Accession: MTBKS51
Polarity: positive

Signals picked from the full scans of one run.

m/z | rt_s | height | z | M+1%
538.115 | 113 | 4.0e1 | - | -
615.151 | 113 | 3.8e1 | - | -
165.055 | 113 | 8.2e1 | - | -
136.076 | 113 | 5.5e1 | - | -
166.071 | 114 | 4.9e1 | - | -
113.023 | 114 | 3.7e1 | - | -
113.965 | 116 | 1.2e2 | - | -
241.156 | 116 | 4.3e1 | - | -
414.153 | 117 | 9.6e1 | 1 | 17
133.108 | 118 | 3.2e1 | - | -
138.091 | 120 | 7.2e1 | - | -
122.070 | 120 | 3.3e1 | - | -
102.013 | 121 | 3.4e1 | - | -
143.039 | 121 | 3.9e1 | - | -
147.047 | 122 | 8.6e1 | - | -
140.036 | 124 | 3.9e1 | - | -
186.957 | 125 | 4.6e1 | - | -
158.003 | 126 | 9.8e1 | - | -
130.967 | 127 | 8.4e1 | - | -
186.960 | 128 | 5.3e1 | - | -
128.952 | 129 | 6.5e1 | - | -
130.009 | 130 | 3.6e1 | - | -
124.040 | 131 | 6.5e1 | - | -
720.042 | 132 | 9.9e1 | - | -
590.015 | 132 | 9.1e1 | 1 | 26
723.046 | 132 | 5.7e1 | - | -
317.001 | 132 | 3.6e1 | - | -
1093.069 | 133 | 6.2e1 | - | -
1097.084 | 133 | 6.0e1 | - | -
764.116 | 133 | 4.9e1 | - | -
801.000 | 133 | 3.3e1 | - | -
132.380 | 133 | 1.4e2 | - | -
705.079 | 133 | 1.1e2 | - | -
1786.241 | 133 | 7.7e1 | - | -
145.050 | 133 | 7.3e1 | - | -
1788.252 | 133 | 7.0e1 | 1 | 51
1064.127 | 133 | 6.9e1 | - | -
1466.130 | 133 | 6.1e1 | - | -
1547.088 | 133 | 5.7e1 | 1 | 109
276.088 | 133 | 5.2e1 | - | -
